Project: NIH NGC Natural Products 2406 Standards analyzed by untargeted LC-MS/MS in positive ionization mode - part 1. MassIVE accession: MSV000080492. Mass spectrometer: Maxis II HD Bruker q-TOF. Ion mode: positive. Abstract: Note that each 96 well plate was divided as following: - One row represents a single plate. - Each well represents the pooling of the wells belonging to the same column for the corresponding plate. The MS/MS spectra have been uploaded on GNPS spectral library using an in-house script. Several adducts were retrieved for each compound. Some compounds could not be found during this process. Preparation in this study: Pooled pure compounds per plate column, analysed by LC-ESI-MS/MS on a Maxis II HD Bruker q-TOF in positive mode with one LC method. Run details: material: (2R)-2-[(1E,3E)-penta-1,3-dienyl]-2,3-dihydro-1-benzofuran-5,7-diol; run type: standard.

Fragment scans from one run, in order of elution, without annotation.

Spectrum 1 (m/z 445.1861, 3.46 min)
ms2 <- data.frame(mz_values = c(139.0781, 148.0514, 181.0865, 188.0847, 195.0607, 204.0890, 219.0816, 219.1018, 247.1013, 445.1826),
  intensity_values = c(111, 134, 999, 94, 67, 87, 93, 111, 76, 302))

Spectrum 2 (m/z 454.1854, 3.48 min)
ms2 <- data.frame(mz_values = c(165.0200, 190.0135, 208.0237, 219.0260, 251.0189, 257.0470, 285.0376, 312.0529, 313.0344, 314.0392),
  intensity_values = c(124, 226, 904, 83, 136, 188, 254, 187, 999, 118))

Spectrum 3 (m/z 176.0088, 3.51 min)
ms2 <- data.frame(mz_values = c(78.0102, 85.0897, 86.0062, 86.9930, 95.0082, 104.0148, 105.0053, 106.0194, 107.0014, 116.0102),
  intensity_values = c(98, 119, 174, 121, 999, 806, 217, 103, 125, 197))

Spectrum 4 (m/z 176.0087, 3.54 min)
ms2 <- data.frame(mz_values = c(86.0052, 95.0090, 96.0036, 104.0149, 107.9977, 125.0121, 128.0591, 134.9798),
  intensity_values = c(315, 999, 178, 247, 151, 132, 87, 67))

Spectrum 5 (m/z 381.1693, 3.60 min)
ms2 <- data.frame(mz_values = c(175.0760, 187.0772, 204.0769, 255.0998, 283.1315, 295.0964, 297.1488, 325.1451, 339.1239, 381.1705),
  intensity_values = c(84, 117, 63, 78, 78, 78, 181, 261, 141, 999))

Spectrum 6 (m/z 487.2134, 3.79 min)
ms2 <- data.frame(mz_values = c(163.0403, 183.0806, 205.0482, 211.0761, 212.0788, 239.0708, 267.0652, 268.0717, 285.0783, 286.0793),
  intensity_values = c(110, 151, 113, 498, 86, 467, 999, 165, 504, 51))

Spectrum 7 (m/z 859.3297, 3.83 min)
ms2 <- data.frame(mz_values = c(193.0147, 235.0233, 269.0436, 297.0392, 299.0542, 421.1684, 593.0750, 611.0804, 717.1995, 735.2148),
  intensity_values = c(599, 409, 509, 999, 261, 335, 788, 342, 341, 325))

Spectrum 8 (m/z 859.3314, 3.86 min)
ms2 <- data.frame(mz_values = c(193.0128, 235.0231, 269.0463, 297.0394, 298.0457, 299.0562, 421.1641, 593.0746, 611.0846, 735.2051),
  intensity_values = c(640, 396, 344, 999, 266, 277, 382, 813, 807, 318))

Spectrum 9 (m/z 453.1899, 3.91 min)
ms2 <- data.frame(mz_values = c(195.0417, 197.0591, 223.0396, 225.0569, 235.0225, 241.0480, 251.0375, 269.0447, 297.0411, 298.0428),
  intensity_values = c(141, 129, 150, 135, 447, 592, 154, 659, 999, 258))

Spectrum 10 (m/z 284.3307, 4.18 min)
ms2 <- data.frame(mz_values = c(181.0639, 195.0811, 196.0912, 211.1193, 227.0697, 239.1061, 241.0837, 242.0949, 255.0985, 284.3312),
  intensity_values = c(46, 148, 61, 42, 49, 199, 127, 72, 107, 999))

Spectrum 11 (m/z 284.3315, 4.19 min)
ms2 <- data.frame(mz_values = c(195.0758, 224.0934, 225.0920, 227.0717, 239.1072, 241.0881, 242.0936, 255.0952, 256.1057, 284.3305),
  intensity_values = c(108, 52, 56, 70, 91, 149, 74, 48, 56, 999))

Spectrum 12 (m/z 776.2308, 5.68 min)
ms2 <- data.frame(mz_values = c(91.0589, 223.0682, 225.0457, 285.0140, 299.0657, 355.0750, 356.0748, 359.0357, 371.1032, 429.0893),
  intensity_values = c(343, 315, 660, 607, 979, 999, 268, 430, 603, 271))

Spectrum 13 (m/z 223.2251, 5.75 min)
ms2 <- data.frame(mz_values = c(82.0769, 93.0451, 93.0712, 96.0897, 109.1037, 119.0849, 136.1234, 149.1348, 150.1376, 206.1997),
  intensity_values = c(126, 65, 228, 112, 67, 85, 145, 369, 999, 350))

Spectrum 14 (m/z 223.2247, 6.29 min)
ms2 <- data.frame(mz_values = c(79.0539, 91.0541, 105.0473, 105.0710, 107.0885, 108.0888, 109.1051, 119.0642, 122.1067, 150.1365),
  intensity_values = c(259, 113, 182, 176, 176, 400, 154, 122, 228, 999))

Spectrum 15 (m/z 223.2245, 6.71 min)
ms2 <- data.frame(mz_values = c(93.0717, 94.0576, 96.0862, 105.0455, 107.0814, 123.1191, 136.1204, 149.1312, 150.1363, 206.1972),
  intensity_values = c(517, 128, 281, 172, 134, 228, 197, 345, 999, 465))

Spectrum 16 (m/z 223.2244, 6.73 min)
ms2 <- data.frame(mz_values = c(79.0595, 81.0690, 93.0716, 105.0454, 107.0858, 108.0895, 121.1020, 149.1328, 150.1368, 206.1997),
  intensity_values = c(193, 201, 339, 189, 391, 292, 223, 277, 999, 463))

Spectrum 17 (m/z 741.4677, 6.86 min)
ms2 <- data.frame(mz_values = c(383.1431, 439.2090, 495.2697, 496.2736, 551.3326, 552.3380, 607.3975, 608.3958, 663.4619, 664.4672),
  intensity_values = c(254, 440, 779, 207, 377, 172, 522, 159, 999, 375))

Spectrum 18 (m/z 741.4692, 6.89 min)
ms2 <- data.frame(mz_values = c(327.0822, 383.1465, 439.2082, 495.2730, 496.2765, 551.3360, 607.3989, 608.3946, 663.4633, 664.4647),
  intensity_values = c(163, 256, 591, 999, 355, 350, 621, 303, 977, 415))

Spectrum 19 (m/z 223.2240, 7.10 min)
ms2 <- data.frame(mz_values = c(80.0552, 91.0560, 92.0568, 96.0912, 106.0763, 108.0915, 110.1022, 123.1163, 149.1349, 150.1371),
  intensity_values = c(222, 230, 274, 243, 260, 226, 229, 194, 455, 999))

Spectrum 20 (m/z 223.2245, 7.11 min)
ms2 <- data.frame(mz_values = c(78.0458, 80.0596, 94.0755, 105.0461, 108.0895, 121.1057, 122.1093, 149.1358, 150.1357, 206.1994),
  intensity_values = c(114, 146, 149, 310, 293, 212, 154, 300, 999, 384))

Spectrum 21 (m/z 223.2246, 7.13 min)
ms2 <- data.frame(mz_values = c(79.0551, 93.0717, 94.0745, 107.0851, 108.0892, 121.1077, 122.1052, 149.1334, 150.1386, 206.2011),
  intensity_values = c(259, 218, 205, 353, 474, 114, 186, 200, 999, 174))

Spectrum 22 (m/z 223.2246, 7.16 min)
ms2 <- data.frame(mz_values = c(79.0543, 94.0762, 105.0726, 107.0870, 108.0911, 110.1049, 122.1019, 149.1335, 150.1369, 206.2021),
  intensity_values = c(251, 186, 141, 207, 331, 171, 160, 529, 999, 235))

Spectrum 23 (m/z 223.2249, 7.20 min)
ms2 <- data.frame(mz_values = c(91.0529, 94.0755, 107.0845, 108.0884, 121.1054, 122.1058, 126.9700, 149.1333, 150.1363, 206.1985),
  intensity_values = c(254, 460, 228, 152, 233, 227, 134, 346, 999, 477))

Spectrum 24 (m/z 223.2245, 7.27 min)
ms2 <- data.frame(mz_values = c(91.0537, 93.0676, 94.0719, 107.0864, 108.0896, 121.1014, 122.1031, 149.1323, 150.1364, 206.2022),
  intensity_values = c(338, 167, 144, 699, 360, 314, 310, 999, 660, 287))

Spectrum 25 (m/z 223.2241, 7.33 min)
ms2 <- data.frame(mz_values = c(79.0540, 91.0572, 93.0686, 94.0728, 122.1076, 136.1177, 149.1297, 150.1364, 172.9662, 206.1967),
  intensity_values = c(185, 227, 455, 242, 114, 165, 229, 999, 111, 104))

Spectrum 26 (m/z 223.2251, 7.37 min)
ms2 <- data.frame(mz_values = c(82.0743, 91.0566, 93.0643, 94.0739, 95.0353, 108.0895, 149.1331, 150.1369, 206.1992, 223.2239),
  intensity_values = c(172, 216, 107, 177, 109, 111, 675, 999, 262, 162))

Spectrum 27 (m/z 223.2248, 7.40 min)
ms2 <- data.frame(mz_values = c(81.0700, 91.0553, 92.0568, 93.0699, 94.0718, 107.0846, 119.0854, 149.1361, 150.1363, 206.1996),
  intensity_values = c(85, 280, 156, 316, 90, 173, 110, 256, 999, 342))

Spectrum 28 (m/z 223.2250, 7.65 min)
ms2 <- data.frame(mz_values = c(79.0549, 93.0671, 94.0753, 105.0449, 105.0705, 106.0494, 107.0884, 121.1029, 149.1324, 150.1373),
  intensity_values = c(252, 362, 108, 136, 131, 191, 302, 155, 326, 999))

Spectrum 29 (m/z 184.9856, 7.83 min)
ms2 <- data.frame(mz_values = c(84.9604, 93.9550, 116.9722, 117.9823, 126.9306, 126.9689, 134.9815, 155.9719),
  intensity_values = c(153, 50, 999, 86, 103, 73, 79, 81))

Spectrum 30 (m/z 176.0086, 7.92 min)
ms2 <- data.frame(mz_values = c(76.9984, 86.0046, 86.9960, 95.0097, 96.0031, 104.0155, 107.0015, 116.0062, 125.0122, 146.0084),
  intensity_values = c(91, 329, 82, 999, 127, 391, 58, 291, 89, 77))

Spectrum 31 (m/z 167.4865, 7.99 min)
ms2 <- data.frame(mz_values = c(100.0014, 101.9949, 102.9685, 108.0167, 109.0072, 111.0026, 112.0016, 131.0036, 138.0201, 155.0139),
  intensity_values = c(999, 667, 425, 452, 603, 556, 284, 280, 366, 410))
